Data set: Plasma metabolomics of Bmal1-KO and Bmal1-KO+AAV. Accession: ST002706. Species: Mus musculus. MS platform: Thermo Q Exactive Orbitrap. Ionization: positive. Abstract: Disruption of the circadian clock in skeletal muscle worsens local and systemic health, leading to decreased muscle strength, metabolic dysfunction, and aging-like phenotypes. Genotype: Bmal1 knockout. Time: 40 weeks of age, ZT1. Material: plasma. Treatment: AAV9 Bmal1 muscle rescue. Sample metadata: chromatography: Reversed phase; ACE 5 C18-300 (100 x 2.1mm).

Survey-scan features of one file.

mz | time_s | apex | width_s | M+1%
311.159 | 450 | 1.5e5 | 2 | 16
300.201 | 450 | 5.5e5 | 2 | 14
283.174 | 450 | 4.2e5 | 2 | 14
305.156 | 450 | 3.0e5 | 2 | 14
328.232 | 450 | 2.3e5 | 2 | 17
192.138 | 451 | 4.8e5 | 3 | 13
132.102 | 451 | 1.3e5 | 4 | -
283.126 | 451 | 1.1e5 | 3 | 12
338.086 | 451 | 3.9e5 | 2 | 18
162.055 | 451 | 1.6e5 | 2 | -
201.159 | 452 | 2.0e5 | 2 | 9
218.066 | 453 | 1.4e5 | 7 | -
326.086 | 454 | 1.4e5 | 2 | 20
132.044 | 454 | 3.0e5 | 3 | 9
150.055 | 454 | 1.5e5 | 3 | 10
94.045 | 455 | 7.3e5 | 28 | -
122.547 | 455 | 3.8e5 | 1 | -
188.074 | 455 | 1.5e5 | 2 | 10
367.149 | 456 | 5.8e5 | 3 | 18
370.168 | 456 | 2.5e5 | 3 | 22
254.135 | 456 | 4.9e5 | 2 | 11
264.126 | 457 | 2.2e5 | 2 | 11
254.992 | 457 | 1.6e5 | 2 | 9
250.037 | 457 | 1.5e5 | 3 | -
206.044 | 459 | 2.3e5 | 3 | 14
181.060 | 460 | 1.7e5 | 3 | -
140.528 | 460 | 1.5e5 | 3 | -
231.170 | 460 | 2.2e5 | 2 | 12
150.055 | 460 | 1.7e5 | 2 | -
285.003 | 460 | 1.6e5 | 3 | 9
280.048 | 461 | 1.4e5 | 3 | 12
183.065 | 461 | 1.3e5 | 3 | 10
229.118 | 462 | 1.6e5 | 3 | 14
197.128 | 463 | 6.2e5 | 3 | 10
288.176 | 463 | 1.8e5 | 3 | 45
112.018 | 463 | 1.5e5 | 50 | -
413.140 | 463 | 1.4e5 | 2 | 16
344.227 | 464 | 6.0e5 | 3 | 16
327.200 | 464 | 1.7e5 | 3 | 15
349.182 | 464 | 1.3e5 | 2 | 18
195.076 | 465 | 4.2e5 | 2 | 9
174.055 | 466 | 6.0e5 | 3 | 11
304.175 | 466 | 1.6e5 | 3 | 16
122.547 | 466 | 3.5e5 | 1 | -
253.081 | 466 | 1.5e5 | 2 | 13
177.999 | 466 | 7.8e5 | 3 | 5
224.091 | 467 | 4.5e5 | 2 | 13
229.118 | 467 | 1.3e5 | 2 | -
156.042 | 467 | 5.5e5 | 10 | -
164.070 | 467 | 4.9e5 | 2 | 11
115.075 | 467 | 7.1e5 | 3 | -
111.039 | 467 | 3.8e5 | 18 | -
190.107 | 467 | 3.3e5 | 3 | -
75.030 | 468 | 2.0e5 | 1 | -
91.028 | 468 | 1.6e5 | 58 | -
434.186 | 468 | 2.7e5 | 3 | -
70.013 | 468 | 1.7e5 | 2 | -
252.079 | 468 | 2.5e5 | 3 | -
172.073 | 468 | 1.6e5 | 2 | -
264.142 | 468 | 5.0e5 | 2 | -
163.094 | 468 | 4.9e5 | 3 | -
261.123 | 468 | 3.8e5 | 2 | -
185.164 | 468 | 2.1e5 | 2 | -
75.030 | 469 | 3.6e5 | 1 | -
119.090 | 469 | 3.0e5 | 4 | -
231.112 | 469 | 2.5e5 | 2 | -
81.521 | 469 | 4.2e5 | 2 | -
205.599 | 469 | 2.4e5 | 2 | -
170.060 | 469 | 8.1e5 | 2 | -
125.986 | 469 | 7.1e5 | 7 | -
115.053 | 469 | 4.9e5 | 2 | -
244.056 | 469 | 3.7e5 | 3 | -
237.085 | 469 | 2.3e5 | 2 | -
77.038 | 469 | 1.8e5 | 1 | -
157.076 | 469 | 1.2e5 | 3 | -
160.075 | 469 | 9.2e5 | 2 | -
143.072 | 469 | 8.4e5 | 2 | 15
221.092 | 469 | 6.2e5 | 2 | 26
74.024 | 469 | 5.1e5 | 2 | -
224.110 | 469 | 4.5e5 | 2 | -
142.065 | 469 | 3.9e5 | 2 | -
173.079 | 469 | 3.7e5 | 2 | -
249.060 | 469 | 3.6e5 | 3 | -
75.030 | 469 | 3.2e5 | 1 | -
151.035 | 469 | 2.8e5 | 20 | -
203.082 | 469 | 2.4e5 | 2 | -
148.069 | 469 | 2.2e5 | 1 | -
349.172 | 469 | 2.2e5 | 2 | -
289.048 | 469 | 1.9e5 | 1 | -
145.084 | 469 | 3.4e5 | 2 | -
195.076 | 469 | 2.0e5 | 2 | -
117.066 | 469 | 2.0e5 | 2 | -
98.512 | 469 | 6.1e5 | 1 | -
431.168 | 469 | 1.8e5 | 2 | -
234.132 | 469 | 1.5e5 | 2 | -
211.122 | 470 | 1.7e5 | 1 | -
197.081 | 470 | 1.6e5 | 2 | -
346.154 | 470 | 1.5e5 | 2 | -
184.986 | 470 | 1.2e5 | 1 | -
240.105 | 470 | 1.1e5 | 1 | -
